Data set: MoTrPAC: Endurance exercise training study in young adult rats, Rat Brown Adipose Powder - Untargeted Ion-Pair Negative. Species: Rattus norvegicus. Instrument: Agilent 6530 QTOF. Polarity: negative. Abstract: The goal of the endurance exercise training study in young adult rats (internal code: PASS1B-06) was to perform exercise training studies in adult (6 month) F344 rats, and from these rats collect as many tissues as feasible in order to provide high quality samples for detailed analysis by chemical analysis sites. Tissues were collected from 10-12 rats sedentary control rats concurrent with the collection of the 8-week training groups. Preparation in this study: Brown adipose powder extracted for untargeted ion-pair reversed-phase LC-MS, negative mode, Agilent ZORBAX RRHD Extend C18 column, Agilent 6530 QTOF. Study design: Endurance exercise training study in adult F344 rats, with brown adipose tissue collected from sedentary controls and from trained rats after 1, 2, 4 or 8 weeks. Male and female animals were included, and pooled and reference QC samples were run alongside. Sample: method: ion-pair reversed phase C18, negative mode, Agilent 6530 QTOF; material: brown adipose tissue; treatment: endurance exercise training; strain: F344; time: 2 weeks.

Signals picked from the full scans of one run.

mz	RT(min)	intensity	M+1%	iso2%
59.015	0.35	2.1e4	-	-
310.203	0.35	1.4e4	24	-
301.012	1.00	2.3e4	-	-
667.010	1.00	1.8e4	-	-
403.018	1.05	9.0e4	-	-
485.025	1.05	5.4e4	-	-
762.995	1.05	5.2e4	-	-
665.009	1.05	5.0e4	-	-
682.983	1.05	2.5e4	-	-
780.964	1.05	2.4e4	-	-
936.958	1.05	2.1e4	-	-
758.970	1.05	1.9e4	-	-
503.000	1.05	1.8e4	-	-
585.006	1.05	1.7e4	-	-
649.034	1.05	1.7e4	-	-
660.989	1.05	1.5e4	-	-
584.006	1.05	1.4e4	-	-
496.977	1.05	1.4e4	-	-
59.017	1.10	5.8e4	-	-
1156.937	1.10	1.7e4	33	-
696.964	1.11	1.6e5	-	-
532.950	1.11	1.1e5	-	-
501.000	1.11	1.0e5	-	-
892.927	1.11	8.6e4	-	-
796.944	1.11	5.2e4	-	-
860.976	1.11	5.1e4	22	-
223.030	1.11	4.5e4	-	-
894.926	1.11	4.1e4	-	-
730.913	1.11	3.6e4	-	-
1088.892	1.11	3.3e4	-	-
910.902	1.11	3.2e4	-	-
1006.885	1.11	3.2e4	-	-
1170.900	1.11	3.1e4	-	-
615.960	1.11	3.1e4	-	-
795.949	1.11	2.8e4	-	-
1074.913	1.11	2.8e4	-	-
599.985	1.11	2.7e4	-	-
1090.891	1.11	2.2e4	-	-
1138.946	1.11	2.0e4	-	-
1172.900	1.11	1.9e4	-	-
648.905	1.11	1.5e4	-	-
926.877	1.11	1.4e4	-	-
909.908	1.11	1.3e4	-	-
550.924	1.11	1.3e4	-	-
1122.970	1.11	1.3e4	40	50
239.115	1.16	9.5e4	12	-
225.100	1.16	5.0e4	14	-
220.119	1.21	9.8e4	-	-
146.082	1.21	4.0e4	-	-
179.056	1.21	2.0e4	11	-
145.062	1.23	8.8e4	-	-
285.113	1.23	4.4e4	-	-
316.117	1.23	2.7e4	-	-
104.036	1.23	2.2e4	-	-
402.165	1.23	1.5e4	-	-
214.049	1.23	1.4e4	-	-
410.127	1.25	1.3e5	15	11
660.157	1.25	7.4e4	23	-
381.110	1.25	7.4e4	14	6
785.170	1.25	5.9e4	-	-
910.185	1.25	5.0e4	27	-
1035.199	1.25	4.2e4	-	-
1160.214	1.25	3.8e4	-	-
667.230	1.25	1.8e4	-	-
917.259	1.25	1.7e4	-	-
535.142	1.25	1.7e4	-	-
1042.272	1.25	1.7e4	-	-
1167.287	1.25	1.5e4	-	-
787.168	1.25	1.5e4	-	-
499.051	1.26	2.0e5	13	19
874.095	1.26	1.9e5	27	35
749.081	1.26	1.7e5	20	32
999.109	1.26	1.4e5	-	-
624.066	1.26	1.4e5	18	26
1124.124	1.26	1.1e5	40	-
1001.106	1.26	5.7e4	-	-
756.151	1.26	4.2e4	-	-
1133.194	1.26	1.6e4	-	-
839.122	1.26	1.3e4	-	-
964.136	1.26	1.3e4	-	-
249.022	1.28	2.7e5	6	9
1005.164	1.28	4.8e4	68	-
1130.178	1.28	4.3e4	96	-
79.958	1.28	3.7e4	-	-
374.037	1.28	1.8e4	16	18
124.008	1.30	4.4e5	4	4
630.121	1.30	1.4e5	-	-
505.107	1.30	1.2e5	-	-
886.205	1.30	8.0e4	38	-
880.150	1.30	7.6e4	-	-
755.136	1.30	7.5e4	-	-
1011.219	1.30	3.0e4	-	-
632.122	1.30	3.0e4	-	-
364.092	1.30	2.1e4	15	-
507.106	1.30	2.0e4	-	-
762.203	1.30	1.6e4	-	-
636.176	1.31	1.2e5	25	17
511.162	1.31	8.9e4	17	10
892.260	1.31	5.4e4	34	-
380.092	1.31	4.0e4	-	-
761.191	1.31	3.7e4	-	-
898.315	1.31	2.8e4	42	-
767.246	1.31	2.5e4	37	-
1017.274	1.31	1.6e4	-	-
779.356	1.33	1.7e5	29	11
648.286	1.33	4.0e4	31	-
773.300	1.33	3.1e4	27	-
386.147	1.33	2.8e4	-	-
517.216	1.33	2.6e4	-	-
904.370	1.33	2.1e4	48	-
255.078	1.33	1.3e4	-	-
980.019	1.35	2.2e5	23	4
1045.012	1.35	2.1e5	22	-
88.041	1.35	8.4e4	4	-
130.063	1.35	7.5e4	5	-
851.402	1.35	4.3e4	-	-
595.318	1.35	3.2e4	-	-
452.139	1.35	2.7e4	18	14
367.106	1.35	2.6e4	14	-
397.117	1.35	2.3e4	-	-
589.263	1.35	1.8e4	-	-
392.202	1.35	1.8e4	-	-
261.133	1.35	1.5e4	-	-
857.456	1.35	1.5e4	-	-
654.340	1.35	1.5e4	-	-
464.248	1.35	1.4e4	-	-
427.128	1.35	1.4e4	-	-
982.993	1.35	1.2e4	-	-
228.081	1.38	3.2e4	-	-
125.018	1.38	2.6e4	-	-
353.096	1.38	2.0e4	-	-
255.110	1.40	2.5e4	-	-
173.093	1.40	1.4e4	-	-
323.078	1.41	1.3e4	-	-
369.101	1.41	1.3e4	17	-
116.072	1.43	4.6e4	5	-
140.012	1.43	3.7e4	-	-
242.080	1.43	1.9e4	-	-
78.960	1.43	1.3e4	-	-
111.020	1.73	2.0e4	-	-
148.044	1.81	2.8e4	8	7
319.077	1.81	1.7e4	12	15
306.033	1.81	1.5e4	13	10
375.135	1.83	1.8e4	14	-
230.047	1.83	1.6e4	12	-
226.083	1.85	1.5e4	16	-
234.976	1.91	1.6e4	11	-
141.017	1.93	1.5e4	-	-
299.006	1.98	1.7e4	-	-
217.003	2.03	3.1e4	-	-
381.009	2.04	1.7e4	-	-
180.066	2.21	5.0e4	12	-
283.164	2.21	2.8e4	-	-
333.143	2.21	2.6e4	19	-
383.124	2.21	1.5e4	23	-
480.202	2.21	1.3e4	22	-
151.026	2.28	3.8e4	6	-
283.164	2.39	9.0e4	14	2
130.088	2.39	5.3e4	7	-
436.242	2.39	4.2e4	19	-
430.223	2.39	3.9e4	22	-
583.299	2.39	2.4e4	35	-
448.196	2.39	2.3e4	23	44
589.319	2.39	2.2e4	28	-
365.168	2.39	1.9e4	16	-
601.272	2.39	1.7e4	35	42
518.245	2.39	1.6e4	25	-
530.199	2.39	1.4e4	29	43
442.261	2.39	1.3e4	23	-
736.377	2.39	1.3e4	34	-
374.157	2.41	5.7e4	20	4
243.062	2.41	5.0e4	12	-
359.150	2.41	2.6e4	17	-
289.184	2.41	2.6e4	9	-
512.226	2.41	2.3e4	22	6
441.153	2.41	1.7e4	-	-
377.123	2.43	1.5e4	23	40
116.929	2.44	9.5e4	-	-
212.090	2.44	1.9e4	12	-
288.077	2.44	1.9e4	-	-
130.944	2.48	1.5e4	-	-
370.080	2.48	1.4e4	-	-
234.976	2.58	1.5e4	12	-
217.003	2.59	2.5e4	9	-
216.854	2.69	1.3e4	27	-
146.046	3.77	3.3e4	10	-
315.081	3.77	3.3e4	12	-
245.971	3.77	2.1e4	18	6
183.971	3.77	2.0e4	19	5
331.046	3.79	1.9e4	11	-
116.929	3.91	2.8e4	-	-
267.073	3.92	1.2e4	-	-
980.018	4.07	5.3e5	22	4
1037.931	4.07	1.6e5	29	9
1051.946	4.07	3.4e4	-	-
1079.941	4.07	2.5e4	-	-
955.971	4.07	1.3e4	-	-
217.003	4.26	1.7e4	9	-
167.021	4.44	2.3e4	9	-
183.016	4.49	1.2e4	11	-
